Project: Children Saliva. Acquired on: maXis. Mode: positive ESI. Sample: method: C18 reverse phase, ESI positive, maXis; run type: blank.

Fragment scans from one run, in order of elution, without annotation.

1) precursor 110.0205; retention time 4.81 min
33-100%: m/z 87.0056 / 99.0151 / 110.0204
8-33%: m/z 90.0103 / 92.8973 / 98.0140
0-8%: m/z 77.9963 / 82.9936 / 90.1090 / 91.9358 / 98.8631 / 98.9733 / 99.9710 / 107.0776

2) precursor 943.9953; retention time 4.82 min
33-100%: m/z 943.9905
8-33%: m/z 192.9862 / 321.0264 / 342.9125 / 396.8997 / 470.0525 / 483.0596 / 564.8732 / 631.1836 / 790.8020 / 813.7033 / 831.7142 / 842.7198 / 888.8361

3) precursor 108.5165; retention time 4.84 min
33-100%: m/z 77.9982 / 87.0028 / 96.0085 / 97.0149
8-33%: m/z 87.0353 / 87.0837 / 90.9025 / 99.1108

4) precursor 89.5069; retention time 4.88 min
33-100%: m/z 87.0052
8-33%: m/z 82.9989 / 87.0528 / 87.1055
0-8%: m/z 87.8706

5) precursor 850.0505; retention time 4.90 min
33-100%: m/z 807.9936 / 850.0464
8-33%: m/z 228.1009 / 365.7888 / 390.0839 / 412.9368 / 453.9491 / 614.9707 / 623.5200 / 786.5369 / 800.2659 / 800.5284 / 807.3807 / 809.0007

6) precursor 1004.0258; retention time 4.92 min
33-100%: m/z 943.9927
8-33%: m/z 411.9558 / 626.4578 / 629.3275 / 661.8925 / 720.9578 / 781.5903 / 792.0135 / 807.7054 / 944.9905 / 945.0703
0-8%: m/z 777.6835 / 819.5475 / 959.9800

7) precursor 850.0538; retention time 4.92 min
33-100%: m/z 807.9999
8-33%: m/z 131.9299 / 228.9034 / 258.9659 / 348.9744 / 379.2413 / 455.7310 / 481.5740 / 530.4042 / 549.6815 / 565.1736 / 676.0060 / 809.0148 / 810.0178

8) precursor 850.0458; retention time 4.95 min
33-100%: m/z 655.9664 / 808.0027 / 850.0444
8-33%: m/z 284.7574 / 299.9236 / 318.9310 / 457.9850 / 499.2904 / 675.9879 / 725.8330 / 763.1554 / 787.9570 / 809.0101 / 810.0786

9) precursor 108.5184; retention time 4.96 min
33-100%: m/z 82.9979 / 87.0037 / 96.0071 / 98.0171 / 99.0131 / 99.9532
8-33%: m/z 83.0714 / 98.9717 / 99.1224 / 100.0226

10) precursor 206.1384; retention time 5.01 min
33-100%: m/z 206.1421
8-33%: m/z 93.0670 / 95.0896 / 102.0583 / 131.9733 / 187.9960 / 188.1257 / 204.1263

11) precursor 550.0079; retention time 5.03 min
33-100%: m/z 115.9601 / 526.9944 / 527.4951 / 538.4952
8-33%: m/z 133.9740 / 278.2171 / 348.1859 / 431.8622 / 488.4211 / 506.3595 / 507.0069 / 528.0033 / 539.0061 / 545.9489

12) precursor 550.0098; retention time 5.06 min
33-100%: m/z 115.9588 / 526.9933 / 538.5082
8-33%: m/z 133.9700 / 156.9895 / 273.9217 / 350.3766 / 426.2628 / 501.6789 / 506.9376 / 527.0451 / 527.4974 / 529.0141 / 539.5049

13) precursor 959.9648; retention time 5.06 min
33-100%: m/z 959.9595
8-33%: m/z 173.9702 / 306.8447 / 351.1706 / 369.1590 / 400.2288 / 415.0125 / 460.7605 / 777.0175 / 794.9210 / 848.6358 / 913.8444 / 921.9927 / 957.9771

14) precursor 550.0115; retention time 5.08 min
33-100%: m/z 526.9896
8-33%: m/z 115.9589 / 184.9512 / 299.2564 / 420.7434 / 469.2868 / 527.4865 / 527.9910 / 538.4969 / 539.0045 / 540.5033
0-8%: m/z 360.8931 / 470.9775 / 530.3427

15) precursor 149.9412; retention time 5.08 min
33-100%: m/z 81.0668 / 86.0170 / 108.9606 / 131.9324 / 132.0012 / 140.9499 / 149.9427

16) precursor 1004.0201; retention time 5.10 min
33-100%: m/z 944.0000
8-33%: m/z 129.0537 / 265.1714 / 372.9584 / 472.7993 / 495.9660 / 606.6148 / 709.8908 / 738.9222 / 863.7535 / 889.1404 / 908.8534 / 941.2375 / 944.9919

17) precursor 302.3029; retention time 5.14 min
33-100%: m/z 131.9364 / 196.1049 / 302.3041
8-33%: m/z 156.9931 / 166.9924 / 173.9566 / 191.8290 / 209.1172 / 230.9222 / 234.9163 / 236.8214 / 265.1775 / 267.9112 / 274.0324

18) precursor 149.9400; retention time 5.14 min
33-100%: m/z 86.9983 / 125.9599 / 131.9056 / 131.9313 / 132.0001 / 140.9550 / 149.9364
0-8%: m/z 103.9534

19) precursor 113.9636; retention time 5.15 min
33-100%: m/z 113.9651
0-8%: m/z 90.9506

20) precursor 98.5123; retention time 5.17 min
33-100%: m/z 78.0011 / 82.9990 / 87.0000 / 90.0017 / 96.0092
8-33%: m/z 90.0928 / 90.9498

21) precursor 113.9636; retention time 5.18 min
33-100%: m/z 113.9636
8-33%: m/z 91.0031

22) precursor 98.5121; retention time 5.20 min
33-100%: m/z 77.9987 / 87.0043
8-33%: m/z 81.9358 / 82.9984 / 96.0076

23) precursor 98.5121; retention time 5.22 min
33-100%: m/z 87.0024 / 89.5078 / 98.5117
8-33%: m/z 87.5067
0-8%: m/z 82.0029 / 90.5053 / 91.2585

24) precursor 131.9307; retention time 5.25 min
33-100%: m/z 90.9007 / 113.9622
8-33%: m/z 86.0982 / 100.9637 / 114.0611 / 131.9279

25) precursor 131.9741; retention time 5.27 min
33-100%: m/z 88.0188 / 90.9010 / 113.9618 / 122.0113 / 125.0006 / 130.0078

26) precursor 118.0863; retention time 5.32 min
33-100%: m/z 118.0864
0-8%: m/z 107.5146

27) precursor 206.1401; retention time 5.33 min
33-100%: m/z 97.0999 / 102.0551 / 147.0064 / 166.9597 / 168.9227 / 186.9542 / 187.9998 / 189.1328
8-33%: m/z 125.9775

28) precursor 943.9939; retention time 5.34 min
33-100%: m/z 943.9930
8-33%: m/z 418.9644 / 643.3347 / 662.0823 / 717.6581 / 763.8344 / 802.6677 / 862.1477
0-8%: m/z 351.2571 / 387.8997 / 427.7968 / 793.5626 / 814.9736 / 839.4149

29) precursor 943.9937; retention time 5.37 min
33-100%: m/z 943.9927
8-33%: m/z 242.8721 / 243.9843 / 263.1647 / 284.1518 / 689.7662 / 733.6786 / 743.2489 / 772.1025 / 782.7460 / 849.9482 / 861.6853 / 902.8676 / 915.9546

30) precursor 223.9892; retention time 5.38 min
33-100%: m/z 141.9587 / 182.9673 / 200.9715
8-33%: m/z 97.9664 / 111.9853 / 137.9656 / 159.9702 / 160.9718 / 162.0106 / 183.0997 / 194.9404
0-8%: m/z 184.9423

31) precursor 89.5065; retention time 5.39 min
33-100%: m/z 87.0038
8-33%: m/z 77.9975 / 82.9949

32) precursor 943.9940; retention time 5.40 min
33-100%: m/z 944.0009
8-33%: m/z 248.8612 / 301.0447 / 409.5024 / 416.0677 / 481.6616 / 694.8689 / 697.3925 / 769.4241 / 778.9084 / 791.9094 / 845.0710 / 878.7532 / 921.4391

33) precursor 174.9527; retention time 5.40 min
33-100%: m/z 133.9257 / 151.9330
8-33%: m/z 97.0656 / 131.9273 / 132.0064 / 132.9296 / 150.9406 / 156.1001 / 174.9528

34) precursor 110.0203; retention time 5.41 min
33-100%: m/z 87.0028 / 110.0199
8-33%: m/z 82.9975 / 96.0084 / 97.0061 / 98.0161 / 99.0104
0-8%: m/z 77.9944 / 83.0645 / 90.0034 / 98.9350 / 98.9705 / 99.0384

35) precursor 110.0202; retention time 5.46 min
33-100%: m/z 87.0044 / 99.0140 / 110.0202
8-33%: m/z 78.0021 / 82.9965 / 90.0089 / 90.9503
0-8%: m/z 90.9666 / 91.1101 / 99.9466 / 100.9277 / 107.9398

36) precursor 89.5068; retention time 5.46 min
33-100%: m/z 87.0038
8-33%: m/z 77.9990 / 78.5004 / 86.0074 / 89.5069

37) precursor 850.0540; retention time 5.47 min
33-100%: m/z 807.9991
8-33%: m/z 278.8557 / 319.9437 / 402.7712 / 515.9168 / 626.0279 / 675.9795 / 684.9493 / 791.1874 / 808.9977 / 844.6525 / 850.0504
0-8%: m/z 287.8758 / 332.9849

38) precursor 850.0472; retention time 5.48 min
33-100%: m/z 808.0022
8-33%: m/z 217.9487 / 260.0102 / 304.9246 / 512.8707 / 675.9728 / 751.7509 / 761.0516 / 809.0133 / 850.0425
0-8%: m/z 278.8749 / 444.7140 / 451.9473 / 666.8980

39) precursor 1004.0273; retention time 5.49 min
33-100%: m/z 943.8878 / 943.9940 / 945.0225
8-33%: m/z 338.0246 / 339.0613 / 345.1135 / 640.0060 / 666.0250 / 751.5064 / 921.9913 / 942.2134 / 945.9897 / 961.7557 / 983.9459

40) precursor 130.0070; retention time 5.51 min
33-100%: m/z 89.9639 / 102.0131 / 120.9692 / 126.9696 / 130.0050
8-33%: m/z 90.9005

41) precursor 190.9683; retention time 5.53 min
33-100%: m/z 149.9410 / 150.9352 / 167.9529 / 169.9461
8-33%: m/z 97.9917 / 131.8430 / 131.9300 / 142.9728 / 148.9429 / 168.9376 / 172.0400 / 185.9623
0-8%: m/z 150.8786 / 156.1333

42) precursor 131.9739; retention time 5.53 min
33-100%: m/z 90.9047 / 101.9403 / 113.9608 / 115.9616 / 118.9052
8-33%: m/z 88.0091 / 118.9662

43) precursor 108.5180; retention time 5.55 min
33-100%: m/z 77.9986 / 87.0038
8-33%: m/z 99.0758

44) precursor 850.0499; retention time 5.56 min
33-100%: m/z 675.9914 / 807.9927 / 808.9954 / 850.0457
8-33%: m/z 83.0197 / 184.0715 / 249.9032 / 281.2496 / 373.1722 / 429.9420 / 663.1421 / 735.3705 / 767.8398 / 803.4720

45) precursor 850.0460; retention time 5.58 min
33-100%: m/z 808.0077 / 809.0081
8-33%: m/z 184.0673 / 196.8846 / 228.1229 / 245.9290 / 285.8740 / 511.0186 / 545.4253 / 633.9946 / 756.6741 / 783.4294 / 792.7563 / 850.0516

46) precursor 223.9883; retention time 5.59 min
33-100%: m/z 137.9670 / 141.9578 / 159.9682 / 200.9675
8-33%: m/z 97.9671 / 142.9753 / 184.0833 / 194.0972 / 201.9717 / 214.9459

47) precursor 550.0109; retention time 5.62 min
33-100%: m/z 526.9948 / 527.4940 / 538.4950
8-33%: m/z 115.9609 / 293.8145 / 342.9204 / 509.1758 / 509.4809 / 528.0019 / 539.0056
0-8%: m/z 184.9512 / 352.2452 / 390.2998 / 539.4902

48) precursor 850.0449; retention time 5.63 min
33-100%: m/z 808.0008
8-33%: m/z 185.0747 / 268.0959 / 341.9370 / 431.9610 / 574.8610 / 626.6653 / 705.0084 / 736.7230 / 790.9857 / 800.6023 / 810.0288 / 821.0342 / 850.0437

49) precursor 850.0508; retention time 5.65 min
33-100%: m/z 807.9987
8-33%: m/z 113.9592 / 321.2235 / 373.1063 / 410.0445 / 427.2311 / 580.9968 / 622.9840 / 643.3795 / 647.7709 / 675.9760 / 676.9769 / 729.2054 / 789.5874

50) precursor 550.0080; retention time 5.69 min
33-100%: m/z 526.9898 / 538.4988
8-33%: m/z 113.9616 / 115.9604 / 133.9662 / 321.9240 / 322.0458 / 365.1558 / 503.7474 / 506.0555 / 518.0154 / 527.4841 / 528.0010 / 538.9932

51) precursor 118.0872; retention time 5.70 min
33-100%: m/z 118.0855
8-33%: m/z 87.0045

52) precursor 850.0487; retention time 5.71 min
33-100%: m/z 807.9985 / 850.0540
8-33%: m/z 191.9625 / 252.9512 / 375.9453 / 451.9435 / 469.7679 / 484.6506 / 530.7643 / 659.4055 / 662.3150 / 760.9135 / 808.1223 / 809.0203

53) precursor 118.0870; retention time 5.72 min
33-100%: m/z 118.0868
8-33%: m/z 90.9045

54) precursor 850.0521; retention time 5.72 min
33-100%: m/z 808.0157 / 850.0439
8-33%: m/z 221.9563 / 248.9236 / 281.2433 / 299.9258 / 317.1102 / 391.9078 / 493.4662 / 622.8958 / 665.9033 / 793.0526 / 806.5652 / 808.0704

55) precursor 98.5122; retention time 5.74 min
33-100%: m/z 77.0169 / 87.0053
8-33%: m/z 96.9373

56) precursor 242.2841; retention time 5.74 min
33-100%: m/z 242.2821
8-33%: m/z 147.0370 / 176.0024 / 222.0923
0-8%: m/z 81.0698 / 115.9766 / 127.0750 / 149.1289 / 159.9678 / 160.9275

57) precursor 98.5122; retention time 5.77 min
33-100%: m/z 87.0046 / 98.5111
8-33%: m/z 96.0086
0-8%: m/z 92.3932

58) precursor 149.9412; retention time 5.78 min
33-100%: m/z 90.8971 / 120.9940 / 140.9515
8-33%: m/z 112.9099 / 123.0656 / 126.9672 / 131.0128 / 144.9764
0-8%: m/z 140.9908

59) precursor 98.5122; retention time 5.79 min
33-100%: m/z 87.0045
8-33%: m/z 77.9968 / 82.9939 / 86.0128 / 89.0087 / 90.0083 / 90.9439

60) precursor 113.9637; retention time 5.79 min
33-100%: m/z 113.9633
0-8%: m/z 85.0613 / 87.0461

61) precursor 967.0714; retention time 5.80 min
33-100%: m/z 922.0126
8-33%: m/z 923.0185 / 924.0153
0-8%: m/z 226.1035 / 226.1222 / 233.2289 / 291.1611 / 339.9330 / 453.9543 / 784.5220 / 822.1593 / 837.9180 / 878.6003 / 923.1553

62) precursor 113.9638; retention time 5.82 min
33-100%: m/z 113.9633
8-33%: m/z 90.9471
0-8%: m/z 108.9689

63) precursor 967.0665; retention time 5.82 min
33-100%: m/z 922.0089 / 923.0224
8-33%: m/z 789.9890 / 924.0057
0-8%: m/z 232.9264 / 246.9158 / 270.9338 / 301.9846 / 306.9903 / 347.9870 / 433.9577 / 567.3585 / 673.2869 / 752.1438

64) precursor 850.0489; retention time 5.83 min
33-100%: m/z 808.0003 / 808.9991
8-33%: m/z 245.9395 / 326.3640 / 348.9746 / 484.1555 / 543.9506 / 597.2904 / 663.2464 / 667.0624 / 675.9778 / 714.4470 / 832.2182 / 850.0540

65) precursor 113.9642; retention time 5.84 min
33-100%: m/z 113.9650
0-8%: m/z 86.0614 / 90.9478 / 105.9336

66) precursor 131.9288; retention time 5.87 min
33-100%: m/z 113.9646 / 131.9301
8-33%: m/z 87.1003 / 90.9006 / 108.9144 / 118.9827

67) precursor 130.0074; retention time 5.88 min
33-100%: m/z 95.9459 / 99.0135 / 109.0233 / 110.0209 / 111.9649 / 113.9651 / 120.0103 / 130.0058

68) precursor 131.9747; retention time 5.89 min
33-100%: m/z 79.0001 / 88.0132 / 90.0038 / 90.9032 / 108.9127 / 108.9342 / 113.9621 / 117.9583 / 131.9741
8-33%: m/z 89.9055 / 121.9697 / 127.1245

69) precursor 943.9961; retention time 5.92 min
33-100%: m/z 943.9938
8-33%: m/z 118.0847 / 196.9435 / 208.9750 / 263.0322 / 538.9394 / 772.4904 / 785.6750 / 789.8763 / 821.3767 / 848.5767 / 862.5106 / 872.2327 / 902.2820

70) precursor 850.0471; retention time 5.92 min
33-100%: m/z 807.9996 / 850.0581
8-33%: m/z 157.9685 / 237.9559 / 316.3003 / 375.7912 / 538.0362 / 629.1434 / 638.5805 / 675.9810 / 765.9682 / 778.2996 / 809.0044 / 809.9941

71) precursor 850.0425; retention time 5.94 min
33-100%: m/z 808.0000 / 850.0375
8-33%: m/z 246.8556 / 299.9223 / 416.7830 / 437.1070 / 523.9627 / 544.9496 / 599.7834 / 675.9787 / 733.8349 / 784.0503 / 808.5424 / 809.0112

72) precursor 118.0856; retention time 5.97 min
33-100%: m/z 118.0861
0-8%: m/z 90.9003

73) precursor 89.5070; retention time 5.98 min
33-100%: m/z 87.0045
8-33%: m/z 82.9950

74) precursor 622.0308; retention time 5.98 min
33-100%: m/z 622.0275
8-33%: m/z 540.0087
0-8%: m/z 229.9193 / 254.9282 / 267.9328 / 308.0162 / 331.9496 / 333.9525 / 393.9829 / 439.9417 / 455.9857 / 475.9889 / 477.9885 / 558.0285

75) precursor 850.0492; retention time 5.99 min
33-100%: m/z 808.0026 / 850.0506
8-33%: m/z 96.9209 / 184.0711 / 227.9261 / 303.0164 / 319.9247 / 432.9301 / 435.7137 / 655.9915 / 675.9721 / 695.9721 / 789.9901 / 808.9856

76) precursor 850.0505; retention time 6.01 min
33-100%: m/z 807.9986
8-33%: m/z 184.0699 / 232.9263 / 248.9103 / 284.9115 / 347.1102 / 457.9225 / 469.7756 / 562.9874 / 563.9824 / 675.9841 / 695.9911 / 809.0273 / 847.6290

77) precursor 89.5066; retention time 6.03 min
33-100%: m/z 87.0035 / 87.5048
8-33%: m/z 78.4979
0-8%: m/z 87.3935

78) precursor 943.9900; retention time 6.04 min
33-100%: m/z 943.9891
8-33%: m/z 545.2881 / 620.1689 / 669.7357 / 680.0455 / 709.4304 / 738.5005 / 793.5493 / 848.3052 / 854.6813 / 875.8267 / 881.8570 / 918.3941 / 922.8220

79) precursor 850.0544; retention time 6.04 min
33-100%: m/z 808.0096 / 850.0490
8-33%: m/z 152.8891 / 196.9741 / 297.9299 / 479.1757 / 543.9590 / 561.7726 / 578.0605 / 597.8458 / 675.9702 / 700.8229 / 809.0162 / 833.0482

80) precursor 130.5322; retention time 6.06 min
33-100%: m/z 88.9493 / 90.9030 / 113.9438
8-33%: m/z 77.0930 / 88.0185 / 100.9562 / 111.0195 / 111.1151
0-8%: m/z 77.0288

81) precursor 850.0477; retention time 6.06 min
33-100%: m/z 808.0105 / 809.0014 / 850.0497
8-33%: m/z 175.0405 / 183.1405 / 198.8604 / 249.9112 / 468.4360 / 576.4534 / 635.9556 / 676.9924 / 695.9848 / 716.0455 / 770.1694

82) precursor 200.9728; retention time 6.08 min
33-100%: m/z 117.9352 / 137.9664 / 155.9714 / 158.9409 / 159.9474 / 174.9937 / 176.9554 / 182.9599 / 200.9737
8-33%: m/z 96.9439 / 129.9688 / 138.9785 / 158.9617 / 159.9697

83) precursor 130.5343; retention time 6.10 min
33-100%: m/z 86.0980 / 88.9785 / 108.9861 / 116.9603 / 121.9661

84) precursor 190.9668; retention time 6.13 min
33-100%: m/z 113.9645 / 149.9387 / 150.9348 / 167.9522
8-33%: m/z 123.9657 / 145.9757

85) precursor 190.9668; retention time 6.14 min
33-100%: m/z 149.9404 / 150.9366 / 167.9509
8-33%: m/z 85.0996 / 107.9325 / 151.9391 / 166.9589 / 168.9265 / 168.9500
0-8%: m/z 131.9603 / 150.1439

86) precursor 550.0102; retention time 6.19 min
33-100%: m/z 526.9877 / 527.4961 / 527.9823 / 538.4995
8-33%: m/z 177.9808 / 275.8784 / 300.2707 / 339.9015 / 353.2918 / 407.1821 / 508.9753 / 510.4641 / 529.9951 / 533.9902

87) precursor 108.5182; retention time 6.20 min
33-100%: m/z 89.5073 / 97.5143 / 98.5128
8-33%: m/z 82.9950 / 86.0569 / 99.9484 / 106.5144

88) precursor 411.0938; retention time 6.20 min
33-100%: m/z 411.0935
8-33%: m/z 158.9567 / 184.0703 / 226.1423 / 265.2778 / 320.7943 / 370.2021 / 371.1981 / 387.2111 / 388.6630
0-8%: m/z 295.0353 / 388.1295 / 409.0538 / 409.2517

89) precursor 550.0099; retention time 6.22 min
33-100%: m/z 526.9892 / 527.9965 / 538.4943
8-33%: m/z 115.9519 / 151.9663 / 348.9856 / 427.8536 / 440.4855 / 453.9275 / 525.9889 / 526.5003 / 538.4503 / 539.5141 / 550.0086

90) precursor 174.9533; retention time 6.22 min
33-100%: m/z 133.0138 / 133.9266 / 143.9994 / 151.9386
8-33%: m/z 129.9492 / 132.9297 / 134.9310 / 142.9418 / 169.9509
0-8%: m/z 92.9025 / 131.9281

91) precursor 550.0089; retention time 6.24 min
33-100%: m/z 526.9937 / 538.5025
8-33%: m/z 115.9623 / 361.1520 / 401.1843 / 483.9695 / 484.6626 / 518.4810 / 525.9897 / 527.5067 / 537.0139 / 538.0182 / 538.2896 / 539.4991
